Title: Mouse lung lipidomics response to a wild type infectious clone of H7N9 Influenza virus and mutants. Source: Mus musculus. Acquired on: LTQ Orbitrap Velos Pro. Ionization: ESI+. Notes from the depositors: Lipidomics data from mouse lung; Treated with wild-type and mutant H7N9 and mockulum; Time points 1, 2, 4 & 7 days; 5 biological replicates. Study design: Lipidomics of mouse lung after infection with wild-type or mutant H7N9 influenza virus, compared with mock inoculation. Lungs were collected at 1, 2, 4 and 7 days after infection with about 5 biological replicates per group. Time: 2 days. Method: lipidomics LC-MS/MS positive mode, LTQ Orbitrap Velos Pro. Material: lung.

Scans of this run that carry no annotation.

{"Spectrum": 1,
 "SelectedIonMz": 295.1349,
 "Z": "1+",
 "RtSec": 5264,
 "MZ": [123.107, 135.139, 137.055, 149.047, 165.088, 177.084, 179.149, 181.080, 206.972, 209.079, 221.060, 225.056, 235.165, 237.040, 238.228, 249.201, 253.233, 259.187, 263.213, 267.189, 277.162, 278.118],
 "height": [8, 4, 4, 7, 5, 6, 4, 4, 38, 4, 7, 6, 18, 100, 4, 11, 8, 13, 8, 6, 95, 7]}

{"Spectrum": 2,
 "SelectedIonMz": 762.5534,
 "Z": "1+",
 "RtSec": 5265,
 "MZ": [100.112, 124.999, 184.072, 185.076, 186.077, 495.263, 551.326, 607.388, 663.451],
 "height": [100, 2, 83, 3, 1, 8, 14, 11, 2]}

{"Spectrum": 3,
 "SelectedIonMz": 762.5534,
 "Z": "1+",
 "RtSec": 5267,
 "MZ": [183.951, 185.032, 283.135, 505.166, 506.244, 507.282, 577.634, 607.436, 632.463, 663.473, 664.587, 688.591, 702.275, 703.704, 704.750, 717.724, 719.504, 726.711, 743.923, 744.768, 745.650],
 "height": [15, 1, 1, 1, 2, 2, 5, 8, 1, 100, 1, 1, 4, 1, 1, 1, 1, 1, 2, 9, 4]}

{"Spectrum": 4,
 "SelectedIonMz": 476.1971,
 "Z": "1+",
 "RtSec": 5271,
 "MZ": [221.021, 295.150, 304.257, 346.189, 362.359, 369.102, 369.811, 377.271, 391.169, 402.408, 413.176, 416.272, 418.176, 419.397, 420.341, 431.297, 432.350, 441.248, 443.182, 457.468, 458.501, 459.201],
 "height": [9, 4, 1, 1, 1, 30, 2, 2, 2, 2, 2, 4, 3, 2, 8, 1, 2, 2, 7, 7, 23, 100]}

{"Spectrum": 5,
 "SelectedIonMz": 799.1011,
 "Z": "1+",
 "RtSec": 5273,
 "MZ": [184.107, 251.144, 429.126, 497.311, 545.535, 605.300, 653.285, 667.500, 669.510, 711.725, 713.542, 714.450, 723.296, 738.712, 739.610, 740.629, 741.598, 755.684, 756.688, 780.706, 781.674, 782.815],
 "height": [22, 11, 11, 14, 15, 12, 12, 12, 16, 17, 13, 12, 13, 18, 95, 43, 22, 19, 16, 67, 100, 16]}

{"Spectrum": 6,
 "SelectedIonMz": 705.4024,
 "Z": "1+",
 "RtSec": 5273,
 "MZ": [95.085, 123.041, 137.057, 166.812, 181.082, 181.921, 184.072, 226.829, 255.119, 259.064, 269.131, 311.180, 362.309, 369.195, 453.218, 469.327, 498.073, 526.536, 562.584, 579.357, 634.608],
 "height": [3, 5, 3, 3, 8, 3, 27, 3, 5, 100, 3, 3, 3, 3, 9, 22, 2, 3, 3, 9, 3]}

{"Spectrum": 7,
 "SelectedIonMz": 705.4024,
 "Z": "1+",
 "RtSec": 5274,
 "MZ": [184.015, 259.066, 435.308, 449.040, 469.368, 470.159, 473.302, 489.417, 501.379, 575.435, 579.495, 589.330, 591.469, 617.493, 631.518, 645.310, 647.435, 671.338, 673.451, 686.749, 687.638, 688.613],
 "height": [4, 59, 2, 2, 100, 2, 2, 2, 2, 3, 8, 2, 2, 3, 4, 10, 5, 2, 3, 4, 17, 3]}

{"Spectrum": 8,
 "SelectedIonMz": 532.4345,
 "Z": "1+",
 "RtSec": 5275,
 "MZ": [137.108, 255.232, 405.328, 433.270, 438.304, 445.467, 446.865, 458.308, 469.394, 471.845, 473.456, 474.339, 475.198, 487.190, 488.393, 489.373, 497.387, 498.519, 500.581, 514.488, 515.478, 523.739],
 "height": [5, 5, 5, 37, 4, 6, 4, 7, 8, 9, 10, 11, 7, 10, 9, 4, 6, 6, 4, 40, 100, 12]}

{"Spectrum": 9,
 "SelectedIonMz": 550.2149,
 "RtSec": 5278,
 "MZ": [206.939, 221.039, 270.263, 295.038, 350.312, 369.078, 443.051, 461.354, 489.494, 490.421, 491.466, 492.442, 493.422, 514.456, 517.263, 531.573, 532.969, 533.843, 541.291, 542.193],
 "height": [2, 35, 7, 18, 9, 30, 21, 3, 4, 6, 4, 3, 2, 2, 4, 18, 100, 6, 4, 2]}

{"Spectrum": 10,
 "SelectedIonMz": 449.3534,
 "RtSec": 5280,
 "MZ": [100.112, 109.101, 123.041, 123.117, 149.022, 150.026, 168.991, 184.985, 203.176, 255.092, 324.150, 335.183, 349.201, 361.303, 366.889, 389.235, 429.385, 431.343, 449.357],
 "height": [3, 8, 3, 5, 7, 5, 3, 2, 2, 3, 3, 3, 2, 3, 3, 4, 2, 4, 100]}

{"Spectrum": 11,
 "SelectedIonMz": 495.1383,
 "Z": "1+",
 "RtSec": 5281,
 "MZ": [217.017, 259.064, 327.077, 383.139, 439.202],
 "height": [2, 100, 3, 12, 22]}

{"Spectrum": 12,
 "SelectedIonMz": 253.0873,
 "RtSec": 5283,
 "MZ": [95.085, 100.112, 108.926, 109.101, 116.968, 123.080, 123.116, 126.937, 132.962, 149.132, 150.973, 168.983, 177.126, 179.067, 193.021, 195.035, 195.100, 211.030, 211.152, 217.158, 235.128, 235.167],
 "height": [2, 5, 42, 3, 5, 2, 3, 12, 17, 3, 5, 100, 2, 5, 2, 4, 2, 25, 3, 3, 2, 4]}

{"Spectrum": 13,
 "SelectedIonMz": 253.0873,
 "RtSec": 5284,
 "MZ": [97.073, 111.067, 123.070, 151.106, 155.105, 165.137, 168.981, 175.132, 177.116, 179.093, 181.186, 189.177, 193.059, 194.222, 195.064, 197.216, 207.226, 211.017, 211.776, 217.143, 225.137, 235.177],
 "height": [2, 2, 5, 3, 2, 3, 9, 3, 2, 7, 2, 2, 16, 3, 19, 2, 6, 100, 2, 12, 3, 60]}

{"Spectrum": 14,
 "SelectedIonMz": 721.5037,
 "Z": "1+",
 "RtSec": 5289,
 "MZ": [184.042, 469.427, 475.444, 485.425, 503.488, 507.374, 517.323, 533.435, 589.458, 591.386, 597.533, 621.464, 623.601, 633.456, 645.553, 647.518, 661.486, 663.537, 685.465, 689.553, 703.582, 704.604],
 "height": [17, 11, 11, 15, 11, 12, 10, 13, 22, 25, 10, 11, 33, 17, 15, 25, 100, 18, 12, 11, 97, 21]}

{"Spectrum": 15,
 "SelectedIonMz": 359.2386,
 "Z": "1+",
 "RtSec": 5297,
 "MZ": [123.067, 137.070, 139.102, 197.106, 211.084, 213.097, 247.090, 255.097, 271.202, 273.320, 285.202, 296.307, 299.161, 301.174, 313.304, 314.211, 317.210, 323.230, 331.291, 341.213, 342.189, 359.237],
 "height": [9, 15, 7, 8, 9, 8, 8, 9, 25, 10, 20, 8, 24, 6, 10, 14, 8, 8, 11, 99, 28, 100]}

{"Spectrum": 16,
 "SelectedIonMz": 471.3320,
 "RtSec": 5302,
 "MZ": [195.123, 209.148, 237.218, 251.135, 267.151, 270.308, 271.215, 281.229, 283.201, 323.169, 325.277, 330.145, 331.299, 339.270, 341.266, 353.253, 383.264, 397.252, 411.304, 413.291, 453.417, 454.454],
 "height": [17, 29, 23, 18, 21, 26, 34, 18, 27, 15, 21, 15, 24, 27, 35, 15, 43, 33, 53, 36, 100, 58]}

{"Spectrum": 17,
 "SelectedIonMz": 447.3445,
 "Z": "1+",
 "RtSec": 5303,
 "MZ": [85.101, 99.084, 141.104, 148.971, 166.988, 287.830, 289.120, 290.047, 307.196, 429.429, 431.063],
 "height": [19, 15, 74, 6, 1, 3, 100, 2, 33, 2, 4]}

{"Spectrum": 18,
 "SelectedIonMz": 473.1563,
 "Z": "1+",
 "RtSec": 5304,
 "MZ": [103.075, 116.968, 123.041, 137.057, 181.083, 195.035, 197.077, 207.098, 209.078, 211.095, 237.082, 253.141, 255.119, 267.120, 281.134, 296.940, 313.160, 325.159, 341.156, 361.156, 399.194, 417.217],
 "height": [18, 16, 9, 3, 5, 100, 5, 4, 9, 4, 35, 5, 13, 11, 4, 18, 5, 6, 10, 12, 3, 16]}

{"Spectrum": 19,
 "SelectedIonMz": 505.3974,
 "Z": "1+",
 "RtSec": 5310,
 "MZ": [221.094, 283.108, 285.163, 306.875, 311.149, 359.264, 389.382, 391.303, 393.026, 417.340, 420.270, 431.352, 443.367, 445.362, 446.950, 448.245, 459.214, 460.285, 463.269, 487.314, 488.265, 496.974],
 "height": [6, 8, 5, 6, 11, 6, 5, 8, 8, 19, 6, 7, 6, 52, 34, 6, 12, 6, 6, 100, 26, 13]}

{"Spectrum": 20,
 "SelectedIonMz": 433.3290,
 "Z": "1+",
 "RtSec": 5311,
 "MZ": [98.984, 104.992, 109.100, 123.080, 123.116, 149.023, 208.952, 210.949, 212.946, 238.998, 320.916],
 "height": [100, 1, 2, 1, 2, 34, 12, 17, 1, 4, 2]}

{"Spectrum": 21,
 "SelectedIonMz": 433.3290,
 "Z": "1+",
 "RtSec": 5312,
 "MZ": [85.117, 99.131, 127.066, 141.044, 148.943, 208.951, 210.893, 239.080, 275.057, 289.064, 293.130, 307.174, 319.048, 320.899, 321.914, 322.849, 345.242, 373.300, 375.170, 414.477, 415.336, 416.262],
 "height": [30, 18, 59, 67, 21, 6, 8, 4, 96, 100, 34, 27, 8, 63, 3, 53, 5, 7, 6, 4, 24, 8]}

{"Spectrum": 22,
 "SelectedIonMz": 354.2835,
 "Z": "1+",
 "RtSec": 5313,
 "MZ": [103.059, 175.039, 266.983, 294.166, 335.281, 336.375, 337.222],
 "height": [100, 67, 1, 1, 2, 7, 30]}

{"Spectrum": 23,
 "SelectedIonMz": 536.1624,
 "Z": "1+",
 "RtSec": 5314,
 "MZ": [100.112, 147.065, 149.044, 167.055, 221.083, 223.062, 225.042, 239.094, 281.050, 297.080, 299.060, 302.909, 326.964, 341.016, 344.975, 355.070, 359.027, 415.035, 417.856, 476.869, 494.880, 503.107],
 "height": [4, 3, 52, 13, 11, 10, 4, 5, 70, 1, 100, 1, 5, 8, 26, 2, 15, 42, 5, 7, 1, 2]}

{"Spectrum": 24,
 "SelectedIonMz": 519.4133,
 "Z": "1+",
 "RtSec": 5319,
 "MZ": [253.198, 255.201, 311.192, 313.156, 327.239, 357.178, 387.255, 389.227, 403.386, 420.268, 431.489, 445.300, 457.493, 459.336, 461.298, 474.250, 477.372, 483.476, 500.699, 501.451, 502.353, 503.165],
 "height": [9, 16, 9, 11, 11, 8, 18, 9, 9, 8, 16, 14, 10, 45, 26, 15, 8, 10, 21, 100, 17, 15]}

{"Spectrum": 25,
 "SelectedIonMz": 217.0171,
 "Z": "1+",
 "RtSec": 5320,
 "MZ": [111.095, 115.060, 119.046, 123.076, 124.997, 129.127, 147.060, 154.996, 157.108, 158.059, 159.109, 161.141, 171.199, 173.108, 175.032, 176.017, 183.205, 185.142, 189.146, 198.151, 199.128, 200.138],
 "height": [8, 13, 4, 6, 5, 5, 13, 36, 80, 30, 16, 6, 15, 79, 26, 55, 6, 15, 18, 5, 100, 14]}

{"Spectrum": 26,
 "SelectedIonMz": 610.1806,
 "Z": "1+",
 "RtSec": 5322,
 "MZ": [100.112, 123.042, 149.044, 167.055, 221.083, 225.042, 239.094, 255.230, 266.998, 268.978, 281.050, 283.262, 285.009, 299.061, 311.293, 326.961, 344.975, 355.069, 359.029, 400.984, 415.035, 418.994],
 "height": [4, 3, 44, 12, 56, 7, 29, 4, 11, 5, 33, 29, 100, 44, 5, 3, 14, 98, 4, 24, 9, 17]}

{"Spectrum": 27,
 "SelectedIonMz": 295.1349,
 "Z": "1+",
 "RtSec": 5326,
 "MZ": [109.114, 123.077, 149.048, 151.174, 165.127, 177.039, 179.131, 181.115, 191.024, 206.947, 221.141, 225.077, 235.056, 237.023, 238.019, 249.067, 253.101, 259.182, 263.241, 267.256, 277.133, 278.113],
 "height": [4, 7, 8, 4, 4, 4, 6, 3, 3, 33, 6, 4, 20, 100, 5, 9, 6, 15, 5, 4, 81, 7]}

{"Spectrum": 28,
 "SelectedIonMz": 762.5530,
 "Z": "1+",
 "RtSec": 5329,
 "MZ": [100.112, 124.999, 184.072, 185.076, 186.077, 439.201, 495.264, 551.326, 607.389],
 "height": [100, 5, 98, 5, 1, 5, 25, 12, 4]}

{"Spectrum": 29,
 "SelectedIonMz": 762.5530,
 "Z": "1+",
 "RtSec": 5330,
 "MZ": [183.973, 184.913, 478.582, 505.284, 506.141, 577.692, 607.500, 621.691, 663.505, 664.432, 677.572, 688.548, 700.212, 702.775, 703.622, 704.700, 717.856, 719.696, 727.896, 743.842, 744.793, 745.767],
 "height": [15, 2, 1, 2, 2, 4, 6, 1, 100, 4, 2, 2, 2, 1, 1, 4, 2, 2, 1, 3, 11, 3]}

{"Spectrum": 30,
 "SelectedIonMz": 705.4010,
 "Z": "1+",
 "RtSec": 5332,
 "MZ": [100.112, 104.002, 123.041, 137.057, 141.947, 181.082, 184.072, 195.097, 197.076, 202.168, 221.779, 224.207, 237.108, 255.119, 259.064, 452.239, 453.214, 469.325, 512.898, 579.357, 588.507, 641.013],
 "height": [5, 4, 9, 5, 4, 6, 26, 7, 5, 4, 4, 4, 4, 5, 100, 4, 9, 30, 6, 13, 4, 4]}
